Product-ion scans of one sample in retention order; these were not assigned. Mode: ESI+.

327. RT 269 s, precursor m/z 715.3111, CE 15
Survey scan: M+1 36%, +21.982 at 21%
over 30%: 138.0582 140.0059 148.0052 193.1191 256.1039 289.1234 295.0804 369.1482 370.1601 413.2648 427.2030 447.7874 484.2446 485.2556 502.2596 503.2572 503.2659 520.4288 539.2703 545.3665 601.3425 677.2030.

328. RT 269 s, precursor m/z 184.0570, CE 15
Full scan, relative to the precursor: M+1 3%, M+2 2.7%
over 30%: 100.0220 100.9597 118.0645 127.0581 130.1198 141.9830 144.8959 145.0993 149.0289 153.0711 157.1015 168.0904 171.0791.

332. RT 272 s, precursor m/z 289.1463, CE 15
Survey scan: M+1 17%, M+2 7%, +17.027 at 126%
over 30%: 112.0206 132.9393 143.0863 149.9911 153.0569 158.0737 163.0418 165.0943 171.0691 176.9798 180.0097 184.8866 186.0574 199.1158 200.9287 216.0998 227.0414 231.8724 239.1098 246.0353 247.0345 248.0494.

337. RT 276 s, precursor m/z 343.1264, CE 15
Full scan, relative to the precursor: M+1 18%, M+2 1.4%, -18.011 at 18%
over 30%: 148.0438 154.0223 160.9950 161.9941 168.1033 176.8803 187.1126 190.0688 195.0765 197.9973 212.0827 216.0548 235.0314 235.0793 252.8788 259.0879 265.1220 269.7976 283.1170 302.9947 306.1448 308.3319.

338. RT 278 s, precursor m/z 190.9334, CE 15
over 30%: 106.0727 107.0506 172.2000. 10 to 30%: 105.0719 110.9769 116.0584 122.0381 134.8902 135.0415 135.1154 142.0768 146.0423 155.0874 176.0656.

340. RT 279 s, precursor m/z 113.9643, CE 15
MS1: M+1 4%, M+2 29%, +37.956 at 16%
over 30%: 102.1993 105.6924 108.9938. 10 to 30%: 100.6208 103.0235 104.4246 104.7118 104.7309 106.1080 108.3823 112.1787 112.4168.

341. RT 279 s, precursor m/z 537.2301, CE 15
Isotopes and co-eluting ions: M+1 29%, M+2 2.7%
over 30%: 361.1967. 10 to 30%: 126.9724 171.1191 173.9150 247.0042 264.8039 318.9822 330.0728 333.1189 343.1738 343.1924 361.8950 362.1902 363.2031 417.0239 436.7872 444.0574 449.1575 481.1918 496.5226 502.3213 534.9217.

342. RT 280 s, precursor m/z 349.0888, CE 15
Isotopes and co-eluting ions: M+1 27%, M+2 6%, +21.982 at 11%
over 30%: 105.0711 122.0973 127.0045 132.0810 144.0400 146.9742 155.0490 167.9421 184.0533 197.9299 209.0451 240.8432 247.8912 254.1306 262.0300 266.1253 268.9705 287.1460 289.1459 300.2959 310.8050 323.3365.

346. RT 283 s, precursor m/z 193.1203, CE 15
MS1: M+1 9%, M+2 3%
over 30%: 106.0726 111.0433 113.9382 113.9639 118.9224 124.8807 127.9752 130.0454 132.9025 135.0463 136.9407 152.0547 153.0528 154.9676 157.0992 165.0543 176.9007 180.2300.

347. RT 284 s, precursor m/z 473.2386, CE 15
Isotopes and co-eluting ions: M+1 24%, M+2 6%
over 30%: 298.1414. 10 to 30%: 305.1880. up to 10%: 110.0985 123.0555 170.8718 177.0239 188.9998 243.1131 261.1123 266.9526 280.1313 297.1343 298.1865 299.1388 299.1480 325.8514 343.8625 351.1264 396.0247 400.1726 407.1320 458.9648.

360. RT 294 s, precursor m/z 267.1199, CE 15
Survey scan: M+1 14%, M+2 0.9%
over 30%: 142.0728 267.1167. 10 to 30%: 102.0534 107.9465 110.1056 128.0389 139.0567 143.0004 153.0150 156.8907 159.1159 167.0738 174.0029 176.8224 179.9397 183.0644 198.2496 206.0384 242.9518 251.8273 253.7390 255.1857.

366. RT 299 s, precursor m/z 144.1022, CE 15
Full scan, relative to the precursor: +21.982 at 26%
over 30%: 115.4075 117.0677 144.1051.

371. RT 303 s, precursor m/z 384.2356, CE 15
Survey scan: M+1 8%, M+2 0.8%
over 30%: 145.8950 239.1809 342.1819 381.9828 384.2329 384.2404. 10 to 30%: 115.0538 123.1164 133.0658 135.0820 148.1875 175.0077 183.1405 215.1465 229.8479 284.0437 297.1194 304.0868 345.0877 349.1266 366.1266 371.7014.

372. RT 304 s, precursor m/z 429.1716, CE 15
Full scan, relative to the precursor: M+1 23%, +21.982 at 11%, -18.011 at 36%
over 30%: 253.1427. 10 to 30%: 247.0639 250.0327. up to 10%: 166.0103 175.0434 180.0570 192.1273 209.0463 226.0163 237.0555 249.9107 255.1422 266.8598 304.8964 318.8475 329.8213 339.0930 352.7542 360.1400 367.1080 371.0800 373.8162.

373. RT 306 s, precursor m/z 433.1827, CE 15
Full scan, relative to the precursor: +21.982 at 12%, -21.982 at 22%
over 30%: 110.8544 129.0694 155.0142 159.1113 184.9520 188.0111 194.0919 203.9904 205.0873 209.0864 213.1643 220.0224 249.0750 258.9877 259.1255 260.1274 275.8385 278.0193 280.8519 359.1686 394.9979 430.1837.

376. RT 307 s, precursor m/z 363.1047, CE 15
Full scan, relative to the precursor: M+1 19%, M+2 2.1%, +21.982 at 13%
over 30%: 120.0788 124.9672 149.9051 151.9221 157.1053 195.0664 199.0455 201.2425 202.0860 209.0221 210.0100 228.9256 239.0764 246.8729 255.1716 263.9048 282.9617 300.2353 309.1271 319.2174 356.1771 356.6768.

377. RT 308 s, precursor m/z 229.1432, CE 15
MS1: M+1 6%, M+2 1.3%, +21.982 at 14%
over 30%: 130.9007 132.9041 132.9084 134.9004 162.0988 171.0270 174.1020 202.0766. 10 to 30%: 103.0530 112.9556 133.9057 141.0239 147.0458 156.9948 164.0492 168.0837 168.9243 172.0080 185.9873 191.9392 196.9185 227.0426.

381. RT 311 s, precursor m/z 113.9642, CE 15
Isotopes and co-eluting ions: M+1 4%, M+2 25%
over 30%: 111.3220.

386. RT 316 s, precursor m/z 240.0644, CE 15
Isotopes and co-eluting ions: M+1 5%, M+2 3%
over 30%: 138.8984 144.0942 145.9425 151.0708 152.9823 156.8937 157.8865 158.9426 160.8804 165.0700 168.0552 169.9131 178.8950 180.0326 193.0305 193.0532 200.0805 215.0885. 10 to 30%: 183.0338 184.9370 197.9239 198.0700.

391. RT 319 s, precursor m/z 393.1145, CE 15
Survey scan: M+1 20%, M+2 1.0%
over 30%: 196.9897 217.0818 343.0317 393.1178. 10 to 30%: 126.9714 130.0650 150.0293 151.9811 197.0501 210.0224 218.8162 219.0911 224.0454 234.1084 265.8186 275.8090 284.9780 293.0658 297.0360 331.0614 352.9506 361.0133.

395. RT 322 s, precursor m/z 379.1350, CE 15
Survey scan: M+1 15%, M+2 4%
over 30%: 120.9168 121.8654 138.0841 173.7952 185.7938 190.2367 196.8569 216.1077 217.0836 227.7870 229.9451 231.2513 235.1326 259.2600 275.0436 285.7235 290.9059 291.0363 292.8773 310.9742 339.4092 340.2885.

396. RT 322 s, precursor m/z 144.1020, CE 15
over 30%: 100.9587 103.9582 105.9554 107.9125 117.0554 128.0620 144.1025.

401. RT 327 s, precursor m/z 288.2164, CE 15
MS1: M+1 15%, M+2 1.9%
over 30%: 105.0699 130.0631 150.1776 155.8586 159.0450 164.9482 165.0204 169.8521 185.0589 198.0119 209.0866 209.8690 229.8773 230.8774 233.0846 239.2549 240.8566 245.8923 247.0642 249.0482 284.3196 288.2144.

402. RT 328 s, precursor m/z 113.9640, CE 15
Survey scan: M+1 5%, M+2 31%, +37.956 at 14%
over 30%: 100.2877.

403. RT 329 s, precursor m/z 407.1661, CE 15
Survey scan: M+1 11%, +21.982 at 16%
over 30%: 166.0851 189.0529 203.0064 233.0984 233.1115 274.1378 274.1484. 10 to 30%: 110.0595 124.9724 182.1042 184.0659 185.1005 190.1265 201.0239 206.8745 233.1444 275.1390 313.1105 326.8018 326.8131 332.0718 392.0340.

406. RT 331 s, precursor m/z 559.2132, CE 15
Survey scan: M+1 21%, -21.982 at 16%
over 30%: 383.1786. 10 to 30%: 185.1095 384.0584 384.1807 384.1884 385.1891 417.4907 424.3829 559.2114. up to 10%: 182.1513 195.0977 243.8513 319.0680 344.7990 349.2979 420.3531 467.7296 469.7112 497.1089 509.3910 513.4868 520.7292.

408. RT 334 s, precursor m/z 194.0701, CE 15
over 30%: 113.9645 124.0077 128.0014 135.0438 135.1366 137.9761 138.9559 141.0703 151.8977 154.0666 156.0782 176.1174 183.1019.

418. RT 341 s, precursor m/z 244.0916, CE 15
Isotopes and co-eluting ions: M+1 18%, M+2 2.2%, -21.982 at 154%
over 30%: 112.0783 115.0560 119.0859 121.0493 124.9366 128.0627 131.0909 132.0786 133.0638 135.0815 141.9205 143.0501 144.9884 146.9967 156.9430 159.0805 161.1578 169.0824 181.0617 197.8734 213.9914 219.1398.

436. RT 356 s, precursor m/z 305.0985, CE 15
over 30%: 120.0804 134.0963 146.8126 174.0901 180.1016 246.0732. 10 to 30%: 121.0893 131.0689 132.0778 144.0788 147.0103 158.9959 172.0735 172.1136 181.0524 181.1044 182.1096 183.0721 207.8810 247.0462 250.0888 288.1429.

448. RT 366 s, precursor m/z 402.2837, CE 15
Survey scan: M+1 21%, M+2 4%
over 30%: 105.0695 107.0878 118.0684 138.0249 145.0684 146.0683 152.9865 159.0148 167.0721 183.1168 187.0415 195.0665 209.1304 219.0723 241.0807 243.9360 281.1882 282.9918 302.0671 364.1366 393.4769 402.2890.

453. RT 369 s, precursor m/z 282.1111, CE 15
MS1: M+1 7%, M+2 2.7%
over 30%: 100.9718 120.0197 127.0520 128.0633 129.0669 139.0092 156.0905 157.0532 159.0425 179.0824 181.1024 183.0370 185.0576 195.1143 197.9995 200.9653 203.0377 211.1484 215.1475 223.0916 223.0982 245.0879.

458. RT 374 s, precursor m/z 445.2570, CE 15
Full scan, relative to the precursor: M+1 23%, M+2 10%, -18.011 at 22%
over 30%: 100.0231 105.0689 115.0062 131.0884 159.1144 167.0379 167.0848 171.1161 180.1030 195.1174 211.1474 215.1720 237.1311 249.0830 250.1604 253.0728 272.1294 274.9737 320.9774 383.2549 400.3240 405.2047.

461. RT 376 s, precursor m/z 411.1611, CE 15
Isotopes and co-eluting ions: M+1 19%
over 30%: 120.0896 146.0756 166.1630 173.0862 176.0125 180.0620 197.0564 198.0031 203.1403 206.0444 222.0862 235.1339 236.1349 237.1406 287.1942 296.1813 301.1446 314.0578 319.1227 355.1573 397.0281 408.0009.

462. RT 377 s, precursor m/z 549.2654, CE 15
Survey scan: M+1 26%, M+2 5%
over 30%: 326.1114 372.2098 373.2333 377.2298. 10 to 30%: 206.0758 242.0350 372.1834 373.1937 373.2203 374.2418 375.1808 375.2478 437.2354 539.1202 549.2618. up to 10%: 107.0849 197.9978 203.1164 220.0267 289.0706 304.0806 327.1081.

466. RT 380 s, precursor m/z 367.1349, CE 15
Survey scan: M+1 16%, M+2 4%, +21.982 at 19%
over 30%: 203.0702. 10 to 30%: 115.0537 143.0499 171.0446 288.1582. up to 10%: 107.0494 122.0360 131.0483 136.0768 137.0585 144.0551 151.0981 152.1079 185.1332 197.9993 204.0741 209.0837 236.0052 244.0393 271.7818 289.1563 307.1328.

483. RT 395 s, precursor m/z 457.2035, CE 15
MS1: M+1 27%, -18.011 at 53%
over 30%: 128.0634 132.9567 179.0350 202.0670 232.1094 257.1222 281.1728 283.1862 283.2252 285.1459 307.0597 336.9789 377.1204. 10 to 30%: 115.0369 149.0613 260.2326 271.8226 326.1749 346.1235 352.1918 359.1301 370.1384.

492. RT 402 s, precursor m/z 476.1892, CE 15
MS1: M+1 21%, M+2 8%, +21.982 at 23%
over 30%: 121.0637 155.0235 177.0633 188.1088 189.0924 209.0822 211.1199 262.0761 273.1232 275.9557 289.1791 302.1814 303.1596 314.0462 333.1409 354.2179 356.2444. 10 to 30%: 129.0540 165.0909 230.0908 255.0904 297.1268.

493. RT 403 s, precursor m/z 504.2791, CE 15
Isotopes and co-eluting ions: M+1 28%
over 30%: 329.1710 330.2617. 10 to 30%: 207.1139 328.1902 330.1776 331.2660. up to 10%: 140.0703 174.0757 194.1561 201.0363 225.0939 254.8358 263.0784 271.1958 327.1617 330.2094 331.1833 332.1671 332.1807 364.7259 489.9378 504.2724.

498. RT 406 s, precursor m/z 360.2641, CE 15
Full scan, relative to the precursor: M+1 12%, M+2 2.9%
over 30%: 105.0730 115.0556 129.0719 131.0866 132.0501 134.9931 138.1396 141.0702 142.0706 144.0819 148.0731 169.0663 170.0678 176.0954 213.0626 215.9225 241.0944 280.9009 303.9850 306.1338 309.0064 332.0788.

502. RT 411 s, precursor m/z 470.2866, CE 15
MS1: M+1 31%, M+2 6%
over 30%: 470.2884. 10 to 30%: 146.9908 279.1011 279.1073 397.2719. up to 10%: 126.9695 134.0587 135.1168 141.0173 153.9790 162.1348 209.0862 210.1363 227.1813 279.0932 280.1085 281.1339 281.2240 293.1747 293.2078 295.1975 455.3111.

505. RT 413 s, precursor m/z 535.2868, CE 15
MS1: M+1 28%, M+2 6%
over 30%: 359.2555. 10 to 30%: 360.2588 535.2855. up to 10%: 359.2169 361.2610.

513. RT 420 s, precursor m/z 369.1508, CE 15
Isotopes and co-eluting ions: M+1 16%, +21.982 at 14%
over 30%: 109.0283 133.0678 141.0260 141.0680 146.1042 161.0942 164.0169 166.9835 177.1051 205.1014 215.0141 250.0846 255.0723 260.2134 261.1580 269.1190 273.0148 289.0906 293.1223 301.0760 331.1316 351.2207.

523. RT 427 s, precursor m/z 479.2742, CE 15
over 30%: 123.0565 138.0386 145.1039 147.0802 149.1358 165.0404 168.1030 181.1031 185.2108 188.0760 199.0309 209.1071 248.2487 268.9788 287.1569 303.1522 305.1711 305.2055 306.1495 323.1490 418.2561 477.6898.

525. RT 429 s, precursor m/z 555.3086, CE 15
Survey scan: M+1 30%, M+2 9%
over 30%: 142.9401 379.2784 555.3093. 10 to 30%: 119.0855 121.1030 122.0282 130.0847 130.0893 144.1029 285.2568 320.9897 323.2687 325.2561 343.2451 344.2636 362.3035 377.2130 378.2319 380.2423 380.2503 382.2691 436.2777.

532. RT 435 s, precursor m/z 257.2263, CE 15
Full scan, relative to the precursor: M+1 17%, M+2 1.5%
over 30%: 112.8863 115.0563 115.9625 132.0553 135.1167 136.9223 137.0001 145.0990 147.1128 158.1063 172.0050 174.8600 175.0048 175.0998 217.0678. 10 to 30%: 107.0884 112.9935 128.0007 134.9779 181.1023 199.1498 223.9478.

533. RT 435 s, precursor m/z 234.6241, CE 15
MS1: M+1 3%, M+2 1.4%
over 30%: 112.0345 115.9628 123.0770 130.0755 135.0777 149.0637 152.9140 157.1030 172.9169 177.0229 177.0865 181.0849 186.1012 194.1070 195.9339 218.0503 222.1004 224.1047 233.0190.

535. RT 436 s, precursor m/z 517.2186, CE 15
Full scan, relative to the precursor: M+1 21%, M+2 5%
over 30%: 142.9395 151.0012 158.9279 224.1185 289.3167 305.0491 355.1459 506.5515 508.9987 513.6254 517.2194. 10 to 30%: 111.9471 143.0372 237.1883 250.3132 321.3623 346.8545 351.0478 375.1141 402.9480 414.8279 506.2344.

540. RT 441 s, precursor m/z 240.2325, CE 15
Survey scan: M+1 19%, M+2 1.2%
over 30%: 127.1586 135.1174 162.2099 175.0819 225.2429 228.1359 240.2328. 10 to 30%: 119.0164 120.9723 125.0150 131.1161 142.8682 143.0203 143.1307 146.9904 180.0571 188.7857 188.8735 197.0352 214.2308 215.1564 225.0220.

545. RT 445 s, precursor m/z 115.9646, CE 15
over 30%: 100.9862 107.0676 108.0112 108.9772 109.9826 110.0703 110.0758 111.9664 114.0667.

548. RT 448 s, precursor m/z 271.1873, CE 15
over 30%: 141.0723 148.0227 176.0226 180.0799 189.1276 211.1797 212.0710 213.1294 220.0242 229.1279 246.0585. 10 to 30%: 131.0873 132.9010 145.0648 156.8922 174.1271 177.1637 178.9644 185.0726 187.1128 191.9393 219.0333.

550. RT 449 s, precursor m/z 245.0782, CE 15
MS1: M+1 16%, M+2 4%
over 30%: 105.0719 107.0722 110.9907 115.9029 116.0827 124.0855 126.0949 132.9827 157.1420 162.0470 170.9922 174.1854 188.9745 192.7719 193.8510 195.1843 199.2070 205.0146 210.1391 218.8748 220.2447 221.7867.

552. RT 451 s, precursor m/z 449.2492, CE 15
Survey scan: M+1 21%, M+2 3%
over 30%: 431.2426 432.2434 449.2521. 10 to 30%: 116.0476 129.9973 169.0447 185.0443 249.2214 315.1643 339.2742 369.3005 414.2931. up to 10%: 129.0720 188.0801 190.0563 232.0202 274.9356 308.1178 321.2481 372.7764 391.7588 433.2429.

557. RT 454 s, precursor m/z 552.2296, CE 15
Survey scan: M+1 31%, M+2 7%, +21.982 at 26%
over 30%: 217.0324 261.0972 292.9121 369.4379 375.2480 386.1789 391.1949 394.8030 401.8624 404.9593 449.0930 473.2902. 10 to 30%: 260.2043 301.1563 362.1231 379.3177 442.7179 444.7180 458.0926 469.8732 495.1317 509.2455.

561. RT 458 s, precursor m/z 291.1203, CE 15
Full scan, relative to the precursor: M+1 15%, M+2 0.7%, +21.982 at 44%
over 30%: 119.9409 121.9161 136.0820 147.1147 155.0394 162.0524 169.8696 178.8857 180.9392 181.0148 184.8792 187.0085 199.0341 201.0470 206.9804 216.1500 234.8680 235.1687 251.1272 277.0273. 10 to 30%: 107.9844 248.9128.

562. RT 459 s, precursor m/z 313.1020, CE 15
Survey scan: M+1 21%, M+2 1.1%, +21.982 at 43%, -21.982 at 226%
over 30%: 110.9545 112.9002 115.0532 131.0883 140.9158 155.0905 158.8880 160.8889 164.8728 177.8576 203.9997 206.9965 212.8796 230.8240 233.9036 253.1081 254.2449 255.0564 255.1596 269.2667 273.1429.

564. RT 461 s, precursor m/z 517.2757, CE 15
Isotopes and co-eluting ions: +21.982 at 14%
over 30%: 341.2451. 10 to 30%: 342.2466. up to 10%: 100.0778 159.1188 188.0997 212.1991 227.0502 282.8564 285.8262 320.0881 340.8296 345.2416 353.9643 375.1649 392.0975 404.3694 439.0250 447.4915 458.3656 480.8438 498.5374 517.2703.

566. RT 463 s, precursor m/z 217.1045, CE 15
over 30%: 105.0727 107.0863 116.0550 119.0756 120.0795 124.0345 128.0627 130.0320 135.9275 138.9254 141.0724 145.0976 150.0959 156.0922 160.1163 162.1282 169.0665 171.1174 185.1042 194.0890 203.1435 217.1030.

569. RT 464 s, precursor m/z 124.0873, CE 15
over 30%: 106.9882 108.8438 110.0240.

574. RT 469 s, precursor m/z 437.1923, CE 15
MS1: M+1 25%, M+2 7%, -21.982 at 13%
over 30%: 437.1937. 10 to 30%: 339.8408. up to 10%: 107.8913 109.1154 130.0396 140.0410 241.1452 250.1649 253.9010 265.2451 271.8336 287.2831 301.1777 311.1502 324.0170 333.8954 357.8333 371.4109 379.9568 385.8644 389.2570 424.0666.

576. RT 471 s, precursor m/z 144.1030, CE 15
over 30%: 133.0626.

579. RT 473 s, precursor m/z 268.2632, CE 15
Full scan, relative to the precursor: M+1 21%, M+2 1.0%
over 30%: 268.2636. up to 10%: 101.0422 111.0629 130.0595 138.8383 140.8136 143.0606 151.8923 163.9220 177.0334 181.9740 183.2043 200.2180 206.1105 210.0694 211.2013 217.8348 217.9155 228.0540 253.2882 255.0478 262.0159.

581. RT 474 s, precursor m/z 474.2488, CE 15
over 30%: 136.0103 184.8867 201.1364 284.2463 300.7954 323.1650 335.2928 344.8163 393.2515 424.2195 438.3889 438.9604 453.1590 458.1142. 10 to 30%: 175.0062 208.2120 225.0180 340.9320 390.9967.

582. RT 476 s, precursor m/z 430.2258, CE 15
over 30%: 111.0123 114.0919 181.0767 203.0517 207.1204 213.1256 241.1114 267.1564 272.1087 313.7968 349.9128 359.2610 370.2341 371.0966 372.7591 373.1687 374.9633 411.2464 415.2451.

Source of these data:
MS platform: Waters SYNAPT G2-S
